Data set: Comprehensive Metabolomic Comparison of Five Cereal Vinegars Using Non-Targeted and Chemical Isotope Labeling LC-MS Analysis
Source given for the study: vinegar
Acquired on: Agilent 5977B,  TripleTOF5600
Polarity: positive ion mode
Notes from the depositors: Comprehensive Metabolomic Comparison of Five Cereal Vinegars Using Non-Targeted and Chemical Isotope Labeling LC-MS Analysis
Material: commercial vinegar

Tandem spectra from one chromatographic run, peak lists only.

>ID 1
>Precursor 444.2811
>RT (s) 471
m/z,INTENSITY
72.0833,0.63
86.0992,0.79
157.1007,0.32
171.1060,0.32
202.1346,0.35
211.1432,0.43
225.1593,0.33
229.1208,0.40
230.1208,0.36
233.1289,1.00
234.0721,0.45
234.1300,0.78
260.1529,0.44
270.1848,0.78
341.2549,0.36
369.2537,0.31
426.1439,0.46
444.2841,0.60
END

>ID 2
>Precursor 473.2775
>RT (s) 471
m/z,INTENSITY
70.0662,0.09
72.0828,0.06
86.0979,0.06
137.0513,0.06
173.0898,0.34
174.0945,0.25
182.0816,0.08
187.0298,0.08
195.0904,0.05
199.0754,0.06
211.1439,0.11
217.0794,0.05
231.1271,0.05
259.1340,0.05
263.0457,0.32
360.0973,1.00
432.1250,0.43
473.2775,0.07
END

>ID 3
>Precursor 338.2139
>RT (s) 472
m/z,INTENSITY
91.0532,0.13
130.0653,0.16
134.0678,0.20
147.0704,0.16
148.0716,0.17
161.0621,0.34
178.0730,0.61
181.1371,0.34
183.1534,0.18
211.1497,0.30
218.0852,0.15
225.1102,0.15
246.0414,0.40
251.0965,0.22
257.0962,0.27
293.1493,0.23
303.0932,0.24
338.2148,1.00
END

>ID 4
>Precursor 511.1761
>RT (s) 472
m/z,INTENSITY
70.0692,0.05
187.9532,0.07
188.0317,0.05
201.1214,0.04
255.0467,0.05
273.0362,0.05
281.0988,0.05
301.0410,1.00
301.1194,0.23
319.0595,0.07
335.1333,0.09
465.2432,0.05
465.2603,0.09
475.1923,0.07
493.1685,0.06
493.2406,0.05
493.2657,0.06
511.1810,0.41
END

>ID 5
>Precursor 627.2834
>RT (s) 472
m/z,INTENSITY
86.0998,0.05
133.9865,0.04
133.9951,0.33
180.0334,0.05
206.0151,0.61
207.0139,0.30
211.1378,0.14
214.0773,0.08
224.0233,0.08
251.1088,0.03
328.2208,0.03
371.1132,0.04
416.1486,0.73
417.1461,1.00
417.1742,0.44
END

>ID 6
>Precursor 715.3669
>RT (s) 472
m/z,INTENSITY
84.9610,0.01
249.0906,0.12
267.1046,0.05
294.1552,0.02
295.0967,1.00
313.1050,0.10
459.2128,0.02
459.2379,0.04
505.2342,0.79
END

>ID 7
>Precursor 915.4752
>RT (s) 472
m/z,INTENSITY
177.0568,0.01
249.0857,0.07
249.0970,0.02
267.0953,0.04
285.0670,0.22
459.2296,0.17
477.2324,0.04
494.0919,0.02
495.2030,1.00
513.1916,0.03
513.2056,0.04
705.2916,0.02
705.3318,0.60
END

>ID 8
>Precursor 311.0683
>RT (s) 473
m/z,INTENSITY
70.0699,0.13
123.9844,0.13
125.9994,0.18
136.0684,0.16
140.9899,0.12
153.9942,0.16
207.0339,0.18
208.9960,0.39
209.0095,0.14
211.0162,0.76
211.1437,0.19
233.0242,0.23
237.0257,0.14
239.0954,0.11
265.0503,0.14
265.1222,0.14
267.0754,1.00
311.0661,0.48
END

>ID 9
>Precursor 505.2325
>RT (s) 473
m/z,INTENSITY
84.9612,0.09
136.0070,0.01
248.2968,0.02
249.0918,0.40
267.0988,0.07
267.1152,0.02
294.1876,0.02
295.0959,1.00
313.1081,0.12
459.2124,0.02
459.2324,0.04
459.2503,0.01
505.2276,0.16
END

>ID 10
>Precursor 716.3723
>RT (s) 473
m/z,INTENSITY
84.9608,0.03
249.0906,0.13
250.0906,0.04
267.0996,0.04
268.0925,0.03
277.0760,0.02
294.1537,0.06
295.0962,1.00
296.0993,0.62
313.1039,0.10
314.1060,0.05
459.2116,0.03
460.2210,0.05
460.2387,0.04
505.2295,0.45
506.1154,0.03
506.2340,0.75
523.2415,0.05
END

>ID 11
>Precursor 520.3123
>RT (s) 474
m/z,INTENSITY
70.0672,0.16
98.0606,0.05
116.0738,0.04
126.0555,0.07
167.1158,0.03
183.1452,0.10
195.1130,0.15
211.1449,0.12
213.1234,0.60
308.1988,0.10
310.0675,0.05
310.1761,1.00
405.2549,0.09
407.2246,0.58
474.1943,0.03
474.2247,0.03
518.6523,0.03
520.3057,0.90
END

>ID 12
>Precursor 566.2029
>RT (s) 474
m/z,INTENSITY
169.9892,0.09
209.0012,0.12
210.0076,0.21
226.0020,0.10
252.9994,0.11
253.9990,0.80
264.0535,0.09
267.0833,0.10
281.0173,0.15
283.0744,0.26
310.0531,0.11
310.0651,0.14
311.0741,0.21
326.0936,0.24
356.0655,1.00
417.1321,0.10
474.1954,0.36
520.2050,0.46
END

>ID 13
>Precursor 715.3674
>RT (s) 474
m/z,INTENSITY
84.9624,0.02
249.0902,0.13
267.1042,0.04
277.0897,0.01
294.1585,0.01
295.0977,1.00
313.1058,0.09
459.2272,0.04
477.2151,0.01
505.2323,0.84
523.2414,0.04
END

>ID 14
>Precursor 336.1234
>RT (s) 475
m/z,INTENSITY
71.9521,0.05
84.9609,0.33
120.0804,0.14
124.0051,0.05
136.0033,0.05
156.0783,0.02
175.0612,0.02
191.0142,0.02
193.0270,0.05
193.1387,0.06
197.0367,0.02
211.1412,0.05
223.1066,0.03
231.1216,0.03
249.0905,1.00
267.1045,0.26
295.0971,0.92
313.1071,0.11
END

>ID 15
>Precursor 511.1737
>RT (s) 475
m/z,INTENSITY
144.0980,0.08
165.1323,0.14
187.9558,0.16
211.1437,0.08
243.9715,0.06
255.1345,0.11
258.0365,0.15
273.0396,0.23
283.1265,0.20
301.0396,1.00
301.1170,0.19
301.1377,0.18
368.1483,0.06
418.1368,0.06
419.1197,0.07
465.2463,0.19
475.2073,0.07
493.2123,0.20
END

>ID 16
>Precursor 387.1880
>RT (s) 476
m/z,INTENSITY
82.9797,0.09
84.0454,0.52
129.0687,0.12
130.0490,0.38
130.9999,1.00
162.0533,0.26
177.0058,0.96
211.1426,0.12
213.0748,0.15
223.0736,0.11
240.0974,0.16
241.0810,0.63
241.1211,0.14
258.1090,0.26
291.0881,0.10
291.1056,0.16
295.0960,0.10
341.1439,0.10
END

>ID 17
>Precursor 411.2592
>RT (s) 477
m/z,INTENSITY
70.0679,0.52
72.0836,0.23
96.0461,0.08
116.0722,0.21
149.0992,0.13
151.0502,0.06
167.1058,0.07
169.1341,1.00
197.1287,0.88
211.1382,0.07
213.1209,0.11
215.1365,0.21
291.0504,0.16
296.2008,0.70
312.1796,0.07
312.1943,0.07
312.2072,0.07
349.1515,0.07
END

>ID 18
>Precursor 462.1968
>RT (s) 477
m/z,INTENSITY
86.0976,0.08
120.0835,0.43
171.0715,0.11
180.0379,1.00
188.1011,0.11
191.0917,0.23
250.0696,0.20
252.0639,0.86
255.1144,0.86
263.1754,0.13
279.1154,0.28
288.0846,0.14
289.1443,0.14
341.0219,0.23
416.1487,0.25
444.2099,0.26
447.1356,0.26
462.1959,0.53
END

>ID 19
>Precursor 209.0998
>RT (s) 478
m/z,INTENSITY
55.0197,0.07
65.0415,0.06
66.0432,0.07
72.0484,0.11
73.0428,0.05
73.0479,0.06
90.0565,0.11
91.0564,0.39
92.0598,1.00
120.0848,0.06
121.0768,0.08
149.0183,0.04
163.0724,0.04
163.0850,0.04
165.0699,0.04
181.0434,0.06
181.1018,0.05
191.0916,0.07
END

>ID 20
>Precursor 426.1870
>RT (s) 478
m/z,INTENSITY
56.0553,0.19
70.0681,0.37
84.0459,0.59
111.0484,0.12
116.0731,0.73
144.1005,0.14
162.0997,0.14
167.0815,0.65
195.0774,1.00
196.0585,0.12
211.0996,0.12
212.1467,0.12
246.1286,0.13
283.1295,0.83
289.1456,0.14
294.1115,0.24
311.1219,0.79
408.1554,0.34
END

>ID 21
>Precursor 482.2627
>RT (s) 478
m/z,INTENSITY
70.0682,0.09
86.0973,0.01
155.0774,0.02
173.0923,0.06
183.1491,0.14
197.0925,0.05
211.1409,0.06
213.1207,0.02
225.0899,0.01
262.1120,0.01
280.1279,0.11
300.1938,0.09
365.2049,0.03
365.2253,0.01
393.1953,0.01
438.0979,0.01
441.0523,0.02
482.2668,1.00
END

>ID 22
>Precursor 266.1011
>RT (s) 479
m/z,INTENSITY
78.0485,0.09
89.0424,0.20
117.0351,0.40
120.0776,0.11
121.0850,0.17
124.0506,0.07
134.0299,0.09
135.0382,0.09
135.0619,0.11
145.0273,0.61
149.0633,0.21
151.0708,0.08
164.0560,0.21
177.0526,1.00
206.1116,0.07
220.1228,0.43
221.0594,0.10
248.0971,0.13
END

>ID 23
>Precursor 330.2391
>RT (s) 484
m/z,INTENSITY
55.0565,0.07
69.0719,0.11
70.0649,0.02
72.0826,0.49
86.0972,1.00
102.0546,0.01
142.1283,0.02
157.1729,0.02
169.1350,0.02
171.1467,0.02
171.1590,0.01
184.1069,0.03
185.1635,0.71
187.1463,0.03
213.1617,0.24
217.1525,0.25
228.0817,0.02
259.1805,0.02
END

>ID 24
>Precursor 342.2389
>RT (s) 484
m/z,INTENSITY
69.0718,0.03
70.0678,0.23
72.0844,0.03
77.0440,0.03
86.0977,1.00
116.0695,0.64
120.0768,0.04
141.0653,0.02
146.9758,0.04
153.0679,0.03
172.0872,0.03
194.0645,0.02
199.1753,0.59
211.1147,0.02
227.1707,0.16
229.1558,0.11
276.0386,0.04
296.1405,0.05
END

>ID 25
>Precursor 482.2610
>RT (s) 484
m/z,INTENSITY
70.0668,0.53
173.0907,0.07
183.1499,1.00
197.0951,0.13
203.1310,0.11
211.1452,0.20
213.1205,0.16
280.1286,0.55
300.1917,0.77
352.1892,0.08
365.2159,0.60
391.1562,0.09
393.2007,0.25
393.2253,0.25
418.1938,0.09
464.1476,0.10
464.1910,0.10
464.2299,0.29
END

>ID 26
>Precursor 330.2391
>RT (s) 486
m/z,INTENSITY
55.0577,0.09
57.0594,0.02
69.0721,0.11
70.0657,0.02
72.0828,0.53
86.0979,1.00
100.0784,0.01
118.0843,0.03
157.1679,0.02
169.1302,0.01
170.1397,0.02
171.1497,0.03
185.1648,0.83
187.1484,0.01
213.1605,0.29
217.1551,0.28
END

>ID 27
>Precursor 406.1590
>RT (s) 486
m/z,INTENSITY
86.1013,0.02
100.0740,0.01
146.0793,0.01
162.0576,0.02
166.0838,0.07
172.0584,0.01
195.0852,0.01
199.0768,0.01
235.0721,0.20
263.0656,0.19
342.1107,0.02
360.1233,0.01
360.1600,0.01
388.1587,0.02
388.1688,0.02
406.1541,1.00
END

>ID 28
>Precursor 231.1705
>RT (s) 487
m/z,INTENSITY
55.9359,0.18
68.0545,0.02
70.9594,0.02
77.0402,0.07
86.0984,1.00
100.9745,0.06
117.9392,0.08
118.0845,0.13
143.0773,0.07
143.9612,0.05
144.0857,0.07
145.0775,0.09
167.0804,0.05
170.1007,0.07
173.0742,0.10
185.0748,0.12
185.1083,0.08
203.0051,0.08
END

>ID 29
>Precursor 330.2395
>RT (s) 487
m/z,INTENSITY
55.0571,0.07
57.0592,0.02
69.0720,0.12
70.0675,0.02
71.0707,0.02
72.0830,0.51
86.0982,1.00
118.0862,0.03
157.1747,0.02
170.1410,0.02
171.1400,0.02
185.1652,0.74
213.1589,0.24
217.1551,0.28
233.1867,0.01
END

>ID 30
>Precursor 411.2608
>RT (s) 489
m/z,INTENSITY
70.0671,0.65
72.0830,0.21
86.1039,0.08
98.0573,0.15
116.0680,0.09
151.0950,0.11
156.0865,0.11
169.1312,1.00
197.1161,0.17
197.1310,0.70
215.1229,0.19
252.1408,0.10
268.0881,0.32
296.1930,0.33
312.1834,0.30
339.1413,0.16
393.1319,0.09
411.2596,0.69
END

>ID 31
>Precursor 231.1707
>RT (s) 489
m/z,INTENSITY
55.9340,0.16
55.9390,0.03
86.0967,1.00
91.0564,0.25
100.9341,0.14
128.9496,0.18
143.0576,0.13
143.0703,0.17
143.9508,0.28
145.0861,0.17
146.0618,0.21
147.0612,0.17
157.0754,0.09
158.0923,0.45
159.0867,0.13
213.0578,0.16
213.1042,0.65
END

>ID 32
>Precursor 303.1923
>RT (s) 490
m/z,INTENSITY
69.0725,0.25
70.0686,0.07
72.0844,0.07
73.0822,0.01
76.0410,0.12
77.0410,0.03
87.0967,0.03
91.0564,0.01
94.0614,0.03
98.0982,0.24
132.1006,0.04
144.1026,1.00
165.1066,0.02
186.1648,0.06
189.0601,0.02
196.1005,0.04
234.0711,0.04
303.1888,0.02
END

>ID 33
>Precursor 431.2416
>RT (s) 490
m/z,INTENSITY
84.0822,0.03
86.0973,0.11
124.1086,0.03
152.1115,0.05
154.1285,0.05
170.1181,0.38
180.0659,0.02
198.1122,0.05
213.1250,0.06
216.1024,0.03
216.1239,1.00
221.0918,0.03
226.0549,0.03
247.1243,0.04
293.0869,0.03
339.0789,0.05
413.1253,0.04
431.2452,0.16
END

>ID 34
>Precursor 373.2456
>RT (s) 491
m/z,INTENSITY
70.0671,0.14
73.0481,0.27
75.0461,0.11
86.0985,0.48
143.1169,0.30
248.9961,0.14
250.9757,0.26
252.9605,0.65
267.0053,0.43
267.9969,0.18
269.0002,1.00
270.9855,0.18
282.0419,0.12
283.0544,0.18
287.0028,0.15
313.1476,0.13
341.0179,0.14
357.0732,0.79
END

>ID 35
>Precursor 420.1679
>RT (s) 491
m/z,INTENSITY
72.0856,0.04
86.0965,0.08
91.0512,0.07
119.0484,0.23
130.0831,0.18
147.0414,1.00
149.0262,0.08
150.0561,0.03
158.0952,0.04
162.0986,0.04
170.1230,0.04
178.0238,0.03
199.0555,0.05
298.0757,0.06
374.1216,0.10
374.1544,0.04
402.1827,0.09
420.1665,0.23
END

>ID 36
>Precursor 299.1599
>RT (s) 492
m/z,INTENSITY
91.0546,0.12
97.9927,0.21
140.1108,0.15
150.1296,0.16
168.0686,0.11
188.9964,0.12
193.0083,0.12
194.9799,0.12
208.1221,0.25
212.0550,0.12
215.1137,0.44
250.9693,0.13
250.9883,0.47
251.1196,0.20
253.1010,0.27
267.0185,0.52
283.0533,1.00
299.1626,0.33
END

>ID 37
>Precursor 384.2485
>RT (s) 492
m/z,INTENSITY
70.0676,0.45
71.0755,0.04
84.0449,0.33
86.0981,0.03
102.0579,0.06
116.0747,0.04
122.0608,0.04
126.0910,0.03
144.1017,1.00
155.0797,0.04
156.0885,0.03
167.0811,0.16
195.0764,0.19
211.1471,0.15
213.0856,0.08
223.0743,0.03
225.1558,0.05
268.1601,0.03
END

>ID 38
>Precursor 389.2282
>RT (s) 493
m/z,INTENSITY
86.0983,0.25
128.1036,0.10
132.1045,0.15
144.0803,0.41
152.1065,0.08
154.0631,0.10
156.0692,0.08
156.1022,0.12
158.0442,0.07
170.1177,0.40
171.0906,0.25
174.1142,0.16
182.0629,0.07
198.1119,0.12
216.1217,1.00
251.9622,0.08
268.0052,0.12
356.0863,0.10
END

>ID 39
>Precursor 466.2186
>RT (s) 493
m/z,INTENSITY
70.0677,0.04
86.0954,0.05
117.0606,0.03
132.0810,0.42
137.0835,0.03
148.0540,0.09
158.1164,0.06
159.0557,0.04
177.0582,0.04
178.0858,1.00
261.1382,0.04
262.1266,0.04
291.1682,0.43
291.1888,0.03
319.1588,0.05
319.1801,0.03
353.1474,0.05
448.1763,0.14
END

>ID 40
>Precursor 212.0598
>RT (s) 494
m/z,INTENSITY
54.9826,0.03
56.9692,0.12
70.0663,0.17
71.9560,0.07
81.9626,0.45
86.0946,0.15
87.0997,0.06
97.9916,1.00
110.0589,0.04
124.0739,0.18
141.0315,0.09
155.0769,0.15
166.0581,0.46
166.0885,0.13
END

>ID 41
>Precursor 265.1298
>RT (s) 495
m/z,INTENSITY
55.0582,0.22
57.0337,0.05
73.0667,0.25
101.0612,0.22
107.0177,0.12
119.0323,0.08
124.0539,0.05
127.0560,0.07
127.0730,0.08
131.0485,0.10
137.0477,0.36
145.0622,0.06
151.0616,0.45
177.1040,0.08
193.0747,0.11
193.0884,0.03
208.0393,0.05
265.1314,1.00
END

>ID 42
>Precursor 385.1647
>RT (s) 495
m/z,INTENSITY
70.0655,0.02
81.9597,0.02
86.0990,0.03
97.9921,0.33
124.0060,0.03
124.0433,0.03
126.0248,0.04
166.0550,0.09
168.0672,0.35
184.0640,0.03
212.0596,1.00
230.0701,0.10
272.0753,0.05
297.1504,0.06
343.1419,0.03
343.1702,0.02
367.1577,0.06
385.1659,0.51
END

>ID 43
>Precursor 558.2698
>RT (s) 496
m/z,INTENSITY
97.9917,0.04
126.0216,0.01
166.0552,0.02
168.0694,0.17
212.0590,0.62
227.1039,0.01
230.0694,0.06
272.0806,0.05
297.1473,0.10
341.1792,0.02
343.1484,0.04
367.1551,0.01
383.9472,0.02
385.1637,1.00
403.1653,0.02
403.1860,0.02
END

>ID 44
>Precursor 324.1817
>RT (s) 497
m/z,INTENSITY
72.0839,0.77
73.0872,0.59
91.0536,0.33
119.0579,0.44
120.0779,0.70
121.0791,0.38
122.0901,0.31
136.0787,0.87
137.0803,0.73
144.0511,0.32
167.0867,0.66
178.0833,0.42
218.0730,0.46
219.0933,0.26
220.0887,0.27
278.1444,0.52
306.1512,0.89
308.1007,1.00
END

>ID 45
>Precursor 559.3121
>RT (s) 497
m/z,INTENSITY
97.9924,0.04
166.0514,0.01
168.0673,0.10
169.0720,0.06
212.0590,0.42
213.0613,0.25
230.0691,0.04
231.0687,0.02
272.0808,0.04
273.0829,0.02
297.1460,0.04
298.1506,0.04
343.1489,0.02
344.1527,0.02
385.1639,0.54
386.1681,1.00
403.1732,0.01
404.1774,0.03
END

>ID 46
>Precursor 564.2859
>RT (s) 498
m/z,INTENSITY
86.0966,0.04
128.1077,0.04
166.0868,0.07
212.0605,0.04
213.1242,0.04
218.0753,1.00
223.1098,0.09
322.1758,0.14
325.1635,0.04
345.1736,0.06
363.1493,0.04
371.1747,0.67
373.1747,0.04
390.1563,0.07
391.1282,0.07
391.1757,0.55
409.1400,0.03
520.2456,0.04
END

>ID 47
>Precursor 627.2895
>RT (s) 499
m/z,INTENSITY
97.9924,0.02
166.0522,0.02
168.0697,0.07
197.1268,0.01
212.0578,0.41
230.0715,0.06
268.0323,0.02
272.0718,0.02
297.1543,0.04
297.1750,0.02
302.1281,0.02
385.1647,1.00
403.1694,0.03
410.1987,0.03
436.1301,0.02
454.1336,0.07
454.1881,0.33
609.2424,0.03
END

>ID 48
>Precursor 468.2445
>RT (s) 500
m/z,INTENSITY
70.0677,0.29
84.0460,0.09
86.0961,0.06
101.0689,0.07
162.0932,0.05
173.0918,1.00
174.1026,0.07
183.0802,0.06
242.1526,0.06
275.1028,0.09
294.1041,0.09
295.0305,0.14
325.1696,0.07
325.1874,0.07
335.0683,0.13
353.1787,0.28
450.1968,0.09
450.2238,0.09
END

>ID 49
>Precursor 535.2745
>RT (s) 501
m/z,INTENSITY
130.0810,0.08
223.1124,0.03
231.0853,0.06
249.0676,0.03
249.0876,0.19
264.1587,0.03
310.1855,0.04
321.1774,0.09
321.1899,0.05
362.1701,1.00
365.1844,0.10
367.1930,0.19
367.2201,0.06
379.1891,0.04
445.1613,0.08
464.2428,0.66
473.2578,0.07
517.2784,0.17
END

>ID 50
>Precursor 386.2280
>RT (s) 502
m/z,INTENSITY
55.0582,0.03
70.0666,0.07
71.0523,0.04
82.0668,0.03
97.9940,0.06
100.0793,0.12
112.0812,0.04
128.0710,1.00
212.0600,0.08
227.1379,0.24
238.9994,0.03
241.1440,0.08
241.1617,0.04
243.1759,0.03
245.1054,0.10
255.1342,0.10
314.0960,0.02
386.2283,0.14
END

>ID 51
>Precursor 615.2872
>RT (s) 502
m/z,INTENSITY
120.0812,0.05
156.0775,0.06
157.0825,0.04
166.0784,0.04
181.0902,0.03
201.1256,0.03
231.1066,0.02
235.1252,0.05
236.1235,0.10
253.1465,0.04
254.1275,0.06
337.1463,0.14
337.1644,0.04
364.0993,0.04
432.2319,0.03
441.1234,0.06
442.1495,0.11
615.2812,1.00
END

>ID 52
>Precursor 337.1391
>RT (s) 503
m/z,INTENSITY
84.0422,0.15
102.0574,0.06
103.0591,0.06
120.0801,1.00
121.0878,0.05
130.0514,0.11
130.9993,0.04
131.0485,0.07
148.0579,0.25
162.0863,0.03
162.0935,0.12
190.0844,0.03
191.1177,0.08
192.1212,0.03
245.1298,0.08
247.1402,0.08
307.1097,0.07
319.1666,0.09
END

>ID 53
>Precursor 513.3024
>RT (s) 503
m/z,INTENSITY
70.0654,0.26
86.0948,0.13
155.0751,0.31
181.0988,0.13
187.1085,1.00
209.0996,0.26
217.0077,0.14
229.1532,0.21
244.1316,0.79
265.0998,0.23
321.0803,0.13
322.0686,0.17
327.2079,0.21
339.0921,0.30
339.1911,0.17
340.1763,0.13
495.1695,0.32
495.2788,0.24
END

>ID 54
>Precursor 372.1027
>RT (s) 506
m/z,INTENSITY
73.0460,0.30
130.0513,0.09
148.0695,0.13
178.0854,0.13
208.0330,0.17
241.0796,0.13
249.9903,0.10
250.9744,0.18
251.9662,0.43
266.0213,0.17
266.9980,0.29
267.9972,1.00
282.0509,0.41
286.0075,0.10
326.1131,0.29
354.1227,0.14
356.0560,0.10
356.0722,0.43
END

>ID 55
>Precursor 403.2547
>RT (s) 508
m/z,INTENSITY
74.0612,0.18
86.0989,1.00
106.0381,0.22
158.0923,0.33
168.0808,0.50
173.1259,0.92
183.1087,0.52
187.1111,0.19
194.0948,0.15
201.1247,0.50
203.1368,0.40
203.1499,0.15
210.1167,0.15
227.1256,0.16
233.1468,0.21
235.0665,0.21
241.1180,0.22
314.0408,0.19
END

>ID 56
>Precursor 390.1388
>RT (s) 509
m/z,INTENSITY
77.0400,0.13
85.0328,0.04
95.0136,0.04
103.0397,0.04
105.0340,1.00
141.0151,0.12
154.0524,0.04
159.0254,0.04
179.0688,0.90
197.0799,0.46
245.1577,0.07
252.0707,0.06
268.0028,0.04
268.9963,0.06
271.0724,0.04
326.1310,0.07
357.0755,0.11
372.1357,0.06
END

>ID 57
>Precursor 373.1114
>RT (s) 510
m/z,INTENSITY
73.0481,0.40
77.0415,0.15
86.0984,0.30
105.0329,1.00
123.0482,0.15
179.0684,0.52
180.0652,0.16
237.0844,0.16
250.9906,0.15
252.9662,0.57
266.9948,0.16
267.9982,0.17
269.0002,0.80
283.0750,0.19
327.1454,0.19
355.1497,0.20
357.0598,0.46
373.1139,0.20
END

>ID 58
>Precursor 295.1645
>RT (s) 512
m/z,INTENSITY
65.0408,0.02
86.0982,0.02
91.0558,0.44
107.0463,0.04
118.0614,0.03
119.0494,0.22
121.0660,0.02
123.0974,0.02
130.0899,0.03
135.0918,0.03
136.0763,1.00
153.9537,0.03
175.0034,0.02
231.0853,0.03
236.1196,0.03
249.0893,0.02
277.1385,0.05
277.1772,0.02
END

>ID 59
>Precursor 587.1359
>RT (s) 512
m/z,INTENSITY
407.0854,0.04
437.0876,0.09
449.0865,0.03
467.0982,0.05
479.0840,0.07
491.0873,0.04
497.0980,0.11
509.1037,0.09
509.1428,0.04
527.1096,0.04
533.0779,0.04
533.1142,0.04
551.1168,0.06
551.1442,0.05
569.1191,0.66
569.1975,0.04
585.2545,0.06
587.1322,1.00
END

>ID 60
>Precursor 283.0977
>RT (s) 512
m/z,INTENSITY
55.0598,0.08
79.0559,0.10
84.9614,0.25
94.0701,0.08
120.0856,0.06
121.0332,0.24
142.0729,0.29
147.0462,1.00
166.0657,0.07
167.0784,0.07
177.0630,0.14
197.0674,0.11
199.0595,0.12
211.0994,0.12
235.0624,0.08
237.0937,0.13
239.1260,0.21
265.1376,0.13
END

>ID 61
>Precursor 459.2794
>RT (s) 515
m/z,INTENSITY
69.0735,0.19
72.0841,0.18
86.0978,0.74
143.0751,0.20
144.0789,0.21
149.0823,0.19
158.0962,0.55
159.0977,0.42
170.0943,1.00
171.1009,0.49
185.1656,0.67
187.1219,0.53
188.1240,0.55
199.1792,0.29
213.1614,0.69
227.1808,0.22
247.1302,0.62
326.2466,0.22
END

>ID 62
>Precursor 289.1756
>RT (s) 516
m/z,INTENSITY
55.0578,0.15
56.0519,0.03
72.0821,0.72
84.0822,0.03
86.0964,0.05
118.0895,0.03
127.0538,0.04
130.0717,0.03
144.1025,1.00
172.0972,0.06
173.0627,0.06
201.0598,0.20
211.1505,0.03
228.0359,0.04
228.0891,0.04
243.1198,0.12
257.0390,0.11
271.0750,0.06
END

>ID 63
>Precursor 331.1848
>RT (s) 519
m/z,INTENSITY
56.0527,0.23
71.0534,0.22
86.0984,0.92
98.9865,0.61
99.0439,0.52
120.0704,0.33
147.0451,0.26
155.0569,0.22
166.1219,0.22
172.0667,0.17
182.0809,0.41
184.0518,0.27
192.1044,0.18
211.0890,0.69
218.1108,0.26
219.0121,0.26
295.1711,0.37
313.1191,1.00
END

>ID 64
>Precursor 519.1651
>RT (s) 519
m/z,INTENSITY
70.0719,0.15
158.0942,0.16
170.0965,0.19
187.1247,0.16
213.1167,0.10
237.0914,0.18
281.0526,0.18
281.0846,0.31
295.0462,0.15
326.9685,0.34
401.1492,0.14
415.0138,0.31
427.0986,0.31
427.1102,0.16
427.1374,0.31
501.1365,0.36
501.1986,0.15
519.1670,1.00
END

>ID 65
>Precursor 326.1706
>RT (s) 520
m/z,INTENSITY
55.9355,0.05
68.0500,0.04
70.0666,0.49
84.0460,0.18
86.1007,0.04
110.0613,0.08
119.0631,0.05
144.1012,1.00
149.0723,0.08
155.0806,0.16
161.0697,0.04
165.0699,0.09
180.0717,0.06
192.0702,0.09
212.1527,0.07
265.0721,0.10
280.0923,0.05
308.1228,0.10
END

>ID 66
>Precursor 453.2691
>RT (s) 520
m/z,INTENSITY
70.0653,0.06
86.0967,0.04
132.1045,0.02
136.0733,0.02
183.1447,0.03
187.1255,0.04
192.0976,0.03
197.1237,0.10
211.1423,1.00
243.1299,0.14
243.1425,0.02
274.1077,0.07
278.1507,0.03
332.1118,0.04
340.1273,0.07
417.1730,0.04
435.1731,0.15
453.2713,0.07
END

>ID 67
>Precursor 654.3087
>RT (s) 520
m/z,INTENSITY
170.0475,0.26
187.0706,0.78
197.1307,0.18
225.1280,0.28
226.1194,0.30
227.0999,0.15
240.0983,0.26
258.1093,0.21
297.1182,0.35
315.1335,0.53
378.1337,0.13
383.1880,0.19
411.1682,0.14
411.1863,0.44
428.2132,0.39
507.2643,0.15
539.2429,1.00
654.3089,0.25
END

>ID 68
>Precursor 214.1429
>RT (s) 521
m/z,INTENSITY
55.0242,0.02
56.9687,0.06
71.9568,0.03
77.0376,0.07
90.9044,0.03
105.0698,0.04
113.0326,0.09
115.0317,0.06
126.0912,0.15
140.0511,0.14
141.0523,0.53
167.0553,0.09
167.0641,0.08
168.0627,1.00
168.1316,0.05
186.0741,0.04
196.0566,0.03
196.1293,0.31
END

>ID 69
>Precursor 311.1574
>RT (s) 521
m/z,INTENSITY
70.0613,0.12
73.0489,0.17
137.0076,0.17
150.0284,0.24
151.0392,0.18
152.0334,0.12
163.0184,1.00
165.0005,0.25
180.0206,0.46
180.0324,0.13
209.0743,0.21
212.0858,0.29
212.0988,0.35
213.1033,0.21
221.0962,0.40
236.0804,0.15
265.1502,0.32
293.1246,0.17
END

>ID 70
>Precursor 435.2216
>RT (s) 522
m/z,INTENSITY
120.0738,0.04
120.0804,0.05
126.0572,0.04
166.0839,0.10
179.0747,0.03
207.0721,0.05
208.0989,0.04
223.1075,0.07
233.0608,0.04
235.1494,0.11
253.1144,0.12
268.1206,0.04
345.1244,0.05
371.1833,0.04
378.2008,0.13
389.1531,0.08
417.1036,0.05
435.2201,1.00
END

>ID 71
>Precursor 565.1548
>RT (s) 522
m/z,INTENSITY
213.1224,0.44
295.0605,0.63
307.0585,0.44
325.0686,0.84
337.0720,0.34
349.0770,0.54
379.0796,0.69
391.0799,0.85
403.0716,0.43
409.0929,0.99
427.0976,0.87
481.1142,0.64
493.1057,0.47
499.1237,0.39
511.1180,0.91
529.1287,0.63
547.1480,0.64
565.1611,1.00
END

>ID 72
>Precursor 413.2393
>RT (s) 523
m/z,INTENSITY
70.0681,0.39
72.0835,0.24
86.0975,0.21
116.0740,0.05
142.0847,0.08
173.0906,1.00
177.0458,0.07
184.0772,0.07
197.1276,0.04
209.0996,0.04
227.1682,0.02
239.0919,0.02
279.1317,0.04
295.1297,0.07
300.1819,0.07
301.1399,0.09
324.1407,0.10
395.1689,0.26
END

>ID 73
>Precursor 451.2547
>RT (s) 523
m/z,INTENSITY
72.0822,0.72
86.0998,0.41
136.0721,0.43
140.0713,0.24
165.0564,0.35
171.1118,0.81
182.0799,0.34
213.1207,0.80
226.1154,0.30
268.0893,0.24
273.1422,0.33
281.1586,1.00
310.1838,0.26
317.1408,0.35
338.1733,0.37
354.1517,0.37
405.1426,0.40
433.1608,0.83
END

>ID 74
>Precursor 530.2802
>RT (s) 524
m/z,INTENSITY
70.0686,0.30
72.0812,0.07
144.1009,0.61
173.0929,1.00
213.1109,0.10
231.1299,0.12
240.1067,0.09
241.1152,0.68
255.1358,0.07
255.1478,0.09
263.1442,0.08
268.1483,0.21
289.1572,0.09
340.1914,0.57
358.1869,0.08
383.2001,0.07
383.2170,0.07
512.1836,0.13
END
